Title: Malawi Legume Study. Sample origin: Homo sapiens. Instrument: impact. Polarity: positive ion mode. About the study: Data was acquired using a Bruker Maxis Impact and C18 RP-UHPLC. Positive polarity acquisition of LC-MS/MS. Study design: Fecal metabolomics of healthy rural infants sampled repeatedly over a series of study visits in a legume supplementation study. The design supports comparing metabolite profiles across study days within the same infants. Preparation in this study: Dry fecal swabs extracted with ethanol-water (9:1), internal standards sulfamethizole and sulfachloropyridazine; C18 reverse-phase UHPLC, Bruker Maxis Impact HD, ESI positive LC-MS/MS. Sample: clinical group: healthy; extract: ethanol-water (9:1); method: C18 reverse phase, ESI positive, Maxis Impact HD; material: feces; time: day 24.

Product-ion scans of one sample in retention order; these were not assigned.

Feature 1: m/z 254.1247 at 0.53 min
productMz = [136.066,168.053,180.018,180.053,181.053,207.026,207.107,221.015,236.131,254.125]
RelativeIntensity = [4,19,4,21,7,5,4,4,8,100]

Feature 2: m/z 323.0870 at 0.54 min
productMz = [128.049,137.057,146.061,147.063,158.083,190.022,236.127,250.149,291.127,321.135]
RelativeIntensity = [4,5,100,6,4,3,18,3,3,4]

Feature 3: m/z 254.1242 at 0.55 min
productMz = [100.073,122.050,168.051,180.050,183.908,184.984,188.056,235.151,236.123,254.123]
RelativeIntensity = [5,6,19,36,5,5,5,6,24,100]

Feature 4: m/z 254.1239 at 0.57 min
productMz = [123.044,125.045,168.051,169.058,180.050,193.078,206.117,235.145,236.125,254.125]
RelativeIntensity = [8,7,23,9,8,7,12,6,10,100]

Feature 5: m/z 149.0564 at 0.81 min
productMz = [89.024,97.015,105.029,106.924,117.090,121.045,130.081,132.004,147.052,149.059]
RelativeIntensity = [6,12,13,5,6,6,11,6,6,100]

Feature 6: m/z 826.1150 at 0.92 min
productMz = [188.072,205.100,244.930,507.358,514.567,540.014,622.029,623.051,644.006,706.006]
RelativeIntensity = [22,48,19,11,13,14,100,17,24,12]

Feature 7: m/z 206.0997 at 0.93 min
productMz = [115.057,118.065,132.080,143.072,144.081,146.060,159.093,170.059,188.071,189.071]
RelativeIntensity = [3,9,7,6,11,49,8,5,100,5]

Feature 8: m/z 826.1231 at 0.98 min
productMz = [146.058,147.068,188.070,203.053,205.099,208.117,308.043,495.555,595.085,622.026]
RelativeIntensity = [13,11,42,23,15,11,10,11,16,100]

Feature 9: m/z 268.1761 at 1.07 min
productMz = [111.058,121.071,122.043,137.058,151.041,179.009,208.057,240.888,250.142,251.146]
RelativeIntensity = [16,14,31,100,14,13,14,15,57,18]

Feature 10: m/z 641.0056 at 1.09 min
productMz = [376.224,455.174,455.997,496.416,516.122,530.949,541.615,558.935,565.850,635.322]
RelativeIntensity = [54,58,54,54,54,60,58,62,72,100]

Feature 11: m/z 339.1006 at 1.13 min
productMz = [130.063,144.075,191.054,218.963,221.029,327.109,331.217,337.002,337.062,337.103]
RelativeIntensity = [9,5,7,7,6,5,5,5,5,100]

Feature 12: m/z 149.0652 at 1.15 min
productMz = [80.994,84.958,95.036,105.008,105.037,126.947,127.021,128.914,132.001,136.995]
RelativeIntensity = [93,76,79,100,86,65,97,90,79,100]

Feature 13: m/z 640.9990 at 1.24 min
productMz = [256.960,277.096,283.998,335.408,354.062,357.025,460.970,593.961,602.044,607.598]
RelativeIntensity = [68,70,59,100,57,68,86,59,91,75]

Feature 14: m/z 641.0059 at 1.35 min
productMz = [102.054,165.947,323.339,374.385,409.862,516.013,518.010,519.855,602.024,641.005]
RelativeIntensity = [40,37,41,41,43,37,63,51,73,100]

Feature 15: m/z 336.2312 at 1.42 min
productMz = [141.117,155.020,163.012,181.049,187.074,206.092,206.116,257.030,293.991,336.234]
RelativeIntensity = [23,30,24,23,23,23,87,23,26,100]

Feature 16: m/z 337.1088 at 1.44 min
productMz = [109.071,130.063,164.037,175.116,206.116,257.039,263.051,285.941,320.056,337.104]
RelativeIntensity = [2,2,2,2,5,2,2,3,2,100]

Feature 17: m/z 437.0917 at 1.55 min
productMz = [142.055,162.049,230.041,248.056,281.012,285.062,350.051,390.293,396.070,405.694]
RelativeIntensity = [10,12,100,11,11,9,11,13,9,8]

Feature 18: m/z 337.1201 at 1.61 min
productMz = [107.049,130.065,206.119,207.122,225.011,237.971,273.020,278.974,282.032,283.034]
RelativeIntensity = [92,88,100,63,59,97,92,63,100,83]

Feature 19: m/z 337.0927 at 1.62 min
productMz = [130.063,136.079,190.015,192.035,206.110,231.013,269.903,282.024,300.043,335.183]
RelativeIntensity = [100,44,46,41,55,52,37,61,51,55]

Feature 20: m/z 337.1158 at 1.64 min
productMz = [130.065,148.041,158.930,206.121,211.043,248.103,254.013,256.050,303.118,304.218]
RelativeIntensity = [100,23,20,35,18,28,18,27,21,27]

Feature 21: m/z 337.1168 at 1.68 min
productMz = [120.084,130.065,154.938,181.013,195.115,216.148,225.162,229.155,325.049,335.162]
RelativeIntensity = [27,100,26,32,34,25,25,27,26,37]

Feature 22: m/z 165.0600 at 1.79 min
productMz = [82.068,84.961,97.065,97.992,123.043,141.019,142.982,143.999,149.055,150.972]
RelativeIntensity = [15,100,23,16,31,15,14,22,14,23]

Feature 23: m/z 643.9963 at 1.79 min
productMz = [163.040,186.996,214.051,228.976,286.107,424.708,482.047,519.356,573.101,640.994]
RelativeIntensity = [48,55,47,44,47,52,52,55,52,100]

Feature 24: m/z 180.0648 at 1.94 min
productMz = [94.065,97.024,138.054,139.048,140.957,141.960,163.041,168.000,176.015,180.064]
RelativeIntensity = [7,6,10,5,5,6,7,8,7,100]

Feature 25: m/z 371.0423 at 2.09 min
productMz = [139.040,153.054,218.107,219.100,237.041,247.932,291.072,324.336,343.204,345.123]
RelativeIntensity = [100,35,41,38,49,41,41,61,41,41]

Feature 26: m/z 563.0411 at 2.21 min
productMz = [156.013,198.928,218.014,235.049,271.031,293.014,294.013,295.016,336.371,504.975]
RelativeIntensity = [30,13,9,9,38,100,21,25,9,9]

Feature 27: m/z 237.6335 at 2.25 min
productMz = [92.050,105.033,109.103,123.044,156.007,203.970,218.051,222.111,223.045,236.124]
RelativeIntensity = [7,8,12,100,10,8,10,10,8,12]

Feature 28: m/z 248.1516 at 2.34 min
productMz = [84.083,112.113,119.049,155.117,203.224,211.077,225.090,226.093,229.202,248.152]
RelativeIntensity = [6,16,14,34,12,7,100,17,28,93]

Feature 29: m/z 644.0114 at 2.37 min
productMz = [142.076,167.996,189.091,223.062,287.038,443.129,495.491,499.714,641.017,644.009]
RelativeIntensity = [11,11,8,8,8,10,8,9,29,100]

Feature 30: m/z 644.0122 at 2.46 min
productMz = [177.059,239.123,315.195,355.992,411.005,602.025,609.020,617.132,642.280,644.010]
RelativeIntensity = [9,10,9,10,8,13,9,10,10,100]

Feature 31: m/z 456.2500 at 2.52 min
productMz = [147.043,163.037,204.099,206.115,277.187,293.184,294.216,376.076,377.096,456.255]
RelativeIntensity = [15,13,22,13,11,13,16,15,11,100]

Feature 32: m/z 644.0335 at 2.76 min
productMz = [304.077,309.080,343.098,356.974,453.520,468.876,539.284,614.029,641.014,641.409]
RelativeIntensity = [39,55,38,43,43,41,39,64,45,100]

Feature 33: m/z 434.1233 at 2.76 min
productMz = [162.058,283.063,284.068,313.073,314.073,343.078,345.988,367.088,397.092,415.109]
RelativeIntensity = [27,100,40,73,53,27,27,32,76,37]

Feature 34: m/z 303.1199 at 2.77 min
productMz = [89.060,151.039,184.084,232.164,241.890,248.024,263.904,294.945,301.117,303.122]
RelativeIntensity = [8,7,7,8,8,8,11,8,8,100]

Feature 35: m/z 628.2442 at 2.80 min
productMz = [216.016,310.208,319.047,343.080,376.100,463.119,625.012,625.061,625.167,628.243]
RelativeIntensity = [13,14,15,30,16,34,14,13,32,100]

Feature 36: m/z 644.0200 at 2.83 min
productMz = [144.069,217.054,272.038,273.123,277.023,298.044,349.066,355.093,510.915,562.491]
RelativeIntensity = [81,62,90,87,73,81,60,100,65,90]

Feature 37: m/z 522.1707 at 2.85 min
productMz = [123.043,165.054,166.056,255.112,321.093,331.071,358.115,372.057,415.057,503.153]
RelativeIntensity = [20,100,11,4,12,3,5,3,4,14]

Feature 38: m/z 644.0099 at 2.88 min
productMz = [158.967,206.118,222.115,286.957,371.025,371.965,587.564,640.992,641.026,644.016]
RelativeIntensity = [6,10,8,7,6,7,7,8,10,100]

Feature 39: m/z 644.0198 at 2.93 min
productMz = [220.096,251.094,254.923,602.045,622.026,637.002,641.005,641.505,642.239,644.011]
RelativeIntensity = [13,10,9,12,9,9,19,19,9,100]

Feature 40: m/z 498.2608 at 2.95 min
productMz = [163.036,177.054,178.057,234.113,319.082,322.214,379.140,451.826,460.119,498.255]
RelativeIntensity = [15,70,13,17,12,28,11,11,14,100]

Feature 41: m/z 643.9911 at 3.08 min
productMz = [191.068,303.223,319.118,337.101,417.027,464.826,510.887,580.680,602.023,641.002]
RelativeIntensity = [51,74,84,56,56,52,56,64,59,100]

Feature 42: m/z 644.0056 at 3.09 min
productMz = [147.042,487.365,499.487,529.166,570.050,602.012,622.032,641.000,641.151,644.011]
RelativeIntensity = [6,6,6,6,6,6,10,23,6,100]

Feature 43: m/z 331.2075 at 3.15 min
productMz = [136.070,149.051,204.034,204.072,218.083,239.004,239.076,297.062,329.191,331.211]
RelativeIntensity = [9,10,6,7,8,6,8,7,19,100]

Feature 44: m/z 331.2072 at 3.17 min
productMz = [112.081,138.048,149.062,206.946,235.151,244.075,307.094,309.127,323.074,331.210]
RelativeIntensity = [6,6,21,7,8,6,6,10,6,100]

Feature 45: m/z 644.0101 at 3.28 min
productMz = [163.038,199.109,204.104,374.211,469.682,493.091,506.508,587.249,613.781,644.017]
RelativeIntensity = [11,8,9,7,7,7,7,7,7,100]

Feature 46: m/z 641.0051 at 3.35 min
productMz = [201.926,222.092,246.048,247.940,259.921,287.054,566.447,578.878,602.021,640.996]
RelativeIntensity = [30,31,45,30,32,36,35,40,52,100]

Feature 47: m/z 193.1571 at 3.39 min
productMz = [85.066,119.083,125.963,131.893,135.043,143.061,154.046,158.997,175.154,182.117]
RelativeIntensity = [42,57,32,47,100,38,40,36,51,33]

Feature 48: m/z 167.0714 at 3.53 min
productMz = [84.960,102.974,109.063,125.987,138.994,142.974,143.997,149.060,162.003,167.072]
RelativeIntensity = [100,20,7,23,7,7,23,6,5,14]

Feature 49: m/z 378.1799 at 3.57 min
productMz = [85.030,124.087,131.091,135.116,147.065,184.002,195.142,287.125,305.128,337.079]
RelativeIntensity = [100,31,44,34,60,33,32,44,50,35]

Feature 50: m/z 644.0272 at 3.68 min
productMz = [112.996,155.105,181.010,237.069,377.030,411.129,443.885,468.298,641.006,642.386]
RelativeIntensity = [83,78,83,71,100,73,71,76,93,78]

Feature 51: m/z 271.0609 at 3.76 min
productMz = [171.008,191.025,207.949,211.113,215.072,237.025,240.115,243.036,260.131,271.058]
RelativeIntensity = [7,6,7,8,7,7,7,8,8,100]

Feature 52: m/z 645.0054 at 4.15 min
productMz = [159.075,336.019,346.154,521.263,539.722,558.263,588.590,621.021,641.491,642.077]
RelativeIntensity = [85,85,87,74,80,72,78,87,94,100]

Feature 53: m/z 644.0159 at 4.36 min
productMz = [83.012,401.018,431.476,465.193,468.277,496.271,504.046,581.981,641.012,644.010]
RelativeIntensity = [9,9,12,9,9,8,10,10,14,100]

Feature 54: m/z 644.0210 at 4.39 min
productMz = [105.044,166.918,222.021,400.104,449.372,559.120,569.929,579.779,641.003,642.177]
RelativeIntensity = [78,100,81,97,86,81,94,97,81,100]

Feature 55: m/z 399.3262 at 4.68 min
productMz = [149.013,173.131,213.164,251.194,337.109,357.000,363.309,377.011,381.319,382.305]
RelativeIntensity = [50,36,53,33,30,42,38,41,100,42]

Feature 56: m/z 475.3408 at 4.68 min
productMz = [226.109,254.063,304.718,345.817,399.011,422.161,463.785,472.306,473.307,475.338]
RelativeIntensity = [8,9,8,8,10,8,8,17,11,100]

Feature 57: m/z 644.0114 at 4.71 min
productMz = [140.111,239.120,250.950,384.307,389.216,457.099,463.044,554.553,599.238,644.015]
RelativeIntensity = [8,8,8,9,8,11,8,9,12,100]

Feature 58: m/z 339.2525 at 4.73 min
productMz = [181.022,261.038,267.019,271.943,293.935,305.128,322.233,332.198,337.104,337.202]
RelativeIntensity = [7,4,5,6,5,5,6,5,100,5]

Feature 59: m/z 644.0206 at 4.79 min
productMz = [321.681,367.219,394.992,490.366,496.824,513.992,589.269,592.017,602.018,641.029]
RelativeIntensity = [62,100,58,44,52,49,53,64,64,60]

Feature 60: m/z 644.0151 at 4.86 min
productMz = [194.084,210.917,306.949,491.127,543.278,596.498,602.800,618.009,641.694,644.010]
RelativeIntensity = [11,17,11,11,11,11,10,12,13,100]

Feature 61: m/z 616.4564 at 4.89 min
productMz = [243.941,245.934,247.929,269.930,287.943,349.963,413.983,455.995,540.006,558.021]
RelativeIntensity = [43,52,38,54,38,38,41,33,100,42]

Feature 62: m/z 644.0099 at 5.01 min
productMz = [148.052,217.121,286.986,313.201,332.028,368.926,522.113,574.789,604.789,644.009]
RelativeIntensity = [12,10,9,12,12,10,9,10,16,100]

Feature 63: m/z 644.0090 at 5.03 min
productMz = [212.937,238.075,406.674,437.215,437.960,555.254,616.800,625.139,641.363,644.012]
RelativeIntensity = [8,14,9,11,8,8,9,8,13,100]

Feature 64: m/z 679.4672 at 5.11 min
productMz = [121.101,137.003,337.106,363.158,436.272,470.214,486.993,631.436,632.753,679.461]
RelativeIntensity = [8,9,7,7,7,7,8,8,7,100]

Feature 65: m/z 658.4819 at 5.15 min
productMz = [117.073,117.091,147.045,175.133,215.022,233.177,291.218,292.220,349.263,658.483]
RelativeIntensity = [11,77,10,100,10,50,20,11,13,11]

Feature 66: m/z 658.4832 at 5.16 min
productMz = [99.081,117.091,175.133,176.136,233.176,234.181,291.220,309.226,493.255,658.493]
RelativeIntensity = [23,99,100,15,34,30,19,19,13,20]

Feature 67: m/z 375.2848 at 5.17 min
productMz = [147.117,161.138,163.160,167.104,191.180,215.174,228.943,321.260,339.808,357.281]
RelativeIntensity = [7,15,8,9,9,11,7,10,9,100]

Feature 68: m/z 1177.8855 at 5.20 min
productMz = [175.148,195.138,339.266,357.279,358.282,359.284,375.290,785.591,786.599,787.599]
RelativeIntensity = [2,3,3,100,23,4,11,25,15,3]

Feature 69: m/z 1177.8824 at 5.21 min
productMz = [171.860,181.122,357.279,358.282,375.288,376.296,785.536,785.596,786.594,1121.823]
RelativeIntensity = [5,5,100,39,16,8,5,28,12,5]

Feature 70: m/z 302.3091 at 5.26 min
productMz = [119.085,176.891,181.026,186.985,191.029,211.212,222.757,250.024,257.181,302.306]
RelativeIntensity = [8,12,8,9,8,9,12,10,8,100]

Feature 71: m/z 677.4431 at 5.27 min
productMz = [89.064,231.165,292.917,364.097,365.249,387.180,537.520,563.232,599.450,677.443]
RelativeIntensity = [11,12,10,10,9,12,10,9,11,100]

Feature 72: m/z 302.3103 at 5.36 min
productMz = [85.095,151.135,255.028,258.010,272.122,279.312,283.283,284.290,299.117,302.307]
RelativeIntensity = [9,9,7,8,8,8,10,11,8,100]

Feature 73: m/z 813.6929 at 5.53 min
productMz = [184.073,206.880,237.177,326.312,337.201,421.200,425.139,458.961,568.368,665.041]
RelativeIntensity = [100,5,5,6,6,5,5,6,5,6]

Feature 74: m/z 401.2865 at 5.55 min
productMz = [77.019,115.090,121.957,135.124,264.977,337.995,377.003,382.017,399.071,401.291]
RelativeIntensity = [12,12,11,11,14,13,17,12,15,100]

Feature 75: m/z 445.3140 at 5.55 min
productMz = [183.078,213.041,230.955,377.225,399.012,401.248,419.176,437.187,443.348,445.318]
RelativeIntensity = [17,10,11,11,11,11,21,13,13,100]

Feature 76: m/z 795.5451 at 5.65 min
productMz = [99.985,159.096,219.019,287.104,308.080,453.124,538.525,656.928,685.061,795.544]
RelativeIntensity = [7,7,7,9,7,7,8,7,8,100]

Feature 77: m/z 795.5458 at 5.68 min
productMz = [118.991,268.854,377.011,451.050,482.985,547.198,606.976,690.988,731.941,795.549]
RelativeIntensity = [2,2,2,2,2,2,3,2,2,100]

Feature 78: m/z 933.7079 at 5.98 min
productMz = [261.098,337.206,338.210,343.224,355.216,356.219,373.223,635.456,636.461,637.464]
RelativeIntensity = [5,53,7,8,100,19,11,98,40,12]

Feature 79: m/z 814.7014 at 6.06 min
productMz = [125.001,184.073,185.077,210.955,242.082,280.065,591.052,777.508,812.277,814.696]
RelativeIntensity = [3,100,10,2,2,3,2,2,3,6]

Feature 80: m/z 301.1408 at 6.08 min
productMz = [113.060,173.009,176.936,201.022,237.100,242.283,245.151,262.111,284.101,301.138]
RelativeIntensity = [8,8,12,7,12,8,12,12,12,100]

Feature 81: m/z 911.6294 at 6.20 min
productMz = [111.045,231.120,235.148,305.330,341.309,418.235,498.996,781.892,907.598,911.633]
RelativeIntensity = [5,10,6,6,5,6,6,5,6,100]

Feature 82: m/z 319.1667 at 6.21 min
productMz = [112.990,118.922,149.013,151.067,240.029,261.090,265.258,295.003,313.243,319.169]
RelativeIntensity = [23,30,29,30,24,27,27,30,24,100]

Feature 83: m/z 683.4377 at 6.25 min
productMz = [171.052,184.104,325.194,341.941,384.670,415.195,527.346,597.343,681.443,683.433]
RelativeIntensity = [5,5,5,7,9,5,8,6,7,100]

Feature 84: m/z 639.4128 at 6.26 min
productMz = [136.920,195.020,218.020,252.273,298.999,478.108,514.266,595.063,636.455,639.409]
RelativeIntensity = [3,4,4,3,3,4,3,6,6,100]

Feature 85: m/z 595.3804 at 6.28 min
productMz = [132.016,149.098,240.037,283.018,331.175,418.291,433.104,509.273,541.230,595.383]
RelativeIntensity = [4,3,3,4,3,4,4,5,3,100]

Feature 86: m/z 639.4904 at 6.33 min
productMz = [321.210,322.213,337.102,339.220,340.226,357.232,358.235,375.243,376.243,639.488]
RelativeIntensity = [7,4,4,72,10,64,14,32,6,100]

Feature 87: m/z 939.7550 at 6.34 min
productMz = [321.210,339.221,345.237,357.232,358.238,375.242,376.246,639.488,640.491,641.496]
RelativeIntensity = [6,28,8,37,7,19,5,100,36,10]

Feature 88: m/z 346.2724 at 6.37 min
productMz = [76.041,107.087,133.969,144.149,190.963,248.995,306.983,313.116,344.302,346.277]
RelativeIntensity = [10,9,17,9,8,8,8,7,13,100]

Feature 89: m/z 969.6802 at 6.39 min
productMz = [79.999,317.061,365.100,418.964,467.290,590.389,617.335,644.991,911.061,969.678]
RelativeIntensity = [9,8,9,10,9,10,15,11,9,100]

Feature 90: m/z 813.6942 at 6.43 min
productMz = [86.098,125.002,184.074,185.077,264.271,552.533,765.194,813.692]
RelativeIntensity = [2,3,100,3,2,2,2,25]

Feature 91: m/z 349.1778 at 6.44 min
productMz = [134.047,259.126,261.001,286.039,297.136,320.121,331.200,342.191,347.330,349.175]
RelativeIntensity = [10,6,8,10,6,7,10,6,7,100]

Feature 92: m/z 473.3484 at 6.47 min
productMz = [86.099,93.071,108.086,117.093,126.055,315.154,434.232,446.829,448.219,473.348]
RelativeIntensity = [8,14,10,24,12,12,9,8,10,100]

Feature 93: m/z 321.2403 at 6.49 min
productMz = [125.032,140.070,153.019,161.125,164.030,219.005,235.214,316.905,319.224,321.238]
RelativeIntensity = [5,6,4,5,4,8,6,5,6,100]

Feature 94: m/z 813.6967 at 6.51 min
productMz = [125.002,184.073,185.077,813.687]
RelativeIntensity = [4,100,5,21]

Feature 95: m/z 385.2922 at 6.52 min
productMz = [90.058,207.090,237.988,302.029,361.017,372.388,372.784,374.230,383.313,385.292]
RelativeIntensity = [10,8,8,10,11,10,11,7,9,100]

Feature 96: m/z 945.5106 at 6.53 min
productMz = [224.133,231.122,467.720,471.272,487.318,569.338,810.298,850.151,902.399,945.498]
RelativeIntensity = [11,11,10,11,11,10,10,10,10,100]

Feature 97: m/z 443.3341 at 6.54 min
productMz = [159.019,165.094,195.038,203.179,259.207,317.198,355.312,401.224,417.316,443.333]
RelativeIntensity = [8,13,7,8,7,7,7,7,8,100]

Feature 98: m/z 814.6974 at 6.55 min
productMz = [125.000,184.074,185.076,814.693]
RelativeIntensity = [4,100,4,13]

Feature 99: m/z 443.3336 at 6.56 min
productMz = [87.891,122.024,182.078,203.184,205.075,211.026,415.296,417.999,441.321,443.334]
RelativeIntensity = [6,6,7,11,6,6,6,7,7,100]

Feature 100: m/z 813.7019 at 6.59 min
productMz = [86.098,124.997,184.073,185.075,186.082,810.575,811.666]
RelativeIntensity = [4,3,100,4,2,2,2]

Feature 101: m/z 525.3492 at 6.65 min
productMz = [133.084,158.964,208.941,341.310,362.022,385.232,399.743,510.436,523.385,525.351]
RelativeIntensity = [7,6,6,24,6,6,7,6,6,100]

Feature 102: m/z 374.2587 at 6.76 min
productMz = [96.088,112.033,131.004,149.011,206.122,263.231,319.195,337.208,353.734,374.262]
RelativeIntensity = [10,10,19,10,10,11,13,25,8,100]

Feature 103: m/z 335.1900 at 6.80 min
productMz = [151.082,154.007,167.141,179.101,205.010,213.003,231.070,278.968,333.162,333.214]
RelativeIntensity = [64,43,51,45,38,36,40,60,100,66]

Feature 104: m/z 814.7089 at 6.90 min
productMz = [124.999,184.073,185.076]
RelativeIntensity = [3,100,8]

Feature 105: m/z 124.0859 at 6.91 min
productMz = [82.055,83.056,124.085]
RelativeIntensity = [7,5,100]

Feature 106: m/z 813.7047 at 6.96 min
productMz = [124.999,184.074,185.077]
RelativeIntensity = [3,100,6]

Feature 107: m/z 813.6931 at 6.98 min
productMz = [125.002,184.073,185.074,813.688]
RelativeIntensity = [3,100,6,24]

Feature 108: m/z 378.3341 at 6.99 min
productMz = [121.103,149.023,163.150,230.967,280.945,308.969,336.922,355.197,359.291,378.338]
RelativeIntensity = [11,8,9,7,8,10,9,9,7,100]

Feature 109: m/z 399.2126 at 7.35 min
productMz = [119.048,164.957,184.039,203.087,261.088,297.080,374.868,380.344,397.290,399.213]
RelativeIntensity = [10,10,11,13,10,12,9,10,13,100]

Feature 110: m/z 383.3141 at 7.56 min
productMz = [123.080,128.115,167.035,255.063,327.088,338.157,338.345,363.324,366.840,383.315]
RelativeIntensity = [11,12,13,11,17,10,33,10,10,100]

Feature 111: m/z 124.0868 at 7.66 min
productMz = [116.973,124.087]
RelativeIntensity = [3,100]

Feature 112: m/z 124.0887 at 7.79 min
productMz = [83.055,107.063,124.086]
RelativeIntensity = [3,3,100]

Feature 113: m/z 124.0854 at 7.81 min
productMz = [83.060,115.963,116.962,124.086]
RelativeIntensity = [19,7,6,100]

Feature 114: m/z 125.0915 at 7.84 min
productMz = [96.057,101.952,102.973,115.958,116.971]
RelativeIntensity = [83,97,55,100,97]

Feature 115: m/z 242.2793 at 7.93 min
productMz = [85.101,181.971,200.066,201.089,214.914]
RelativeIntensity = [96,100,81,77,65]

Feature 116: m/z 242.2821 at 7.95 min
productMz = [83.087,85.099,99.080,210.873,221.872,223.190,242.282]
RelativeIntensity = [17,18,7,6,7,10,100]

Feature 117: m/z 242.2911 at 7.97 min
productMz = [179.003,184.887,220.870]
RelativeIntensity = [91,100,58]

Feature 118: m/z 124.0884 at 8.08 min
productMz = [83.060,84.056,115.967,116.974,124.087]
RelativeIntensity = [4,2,2,2,100]
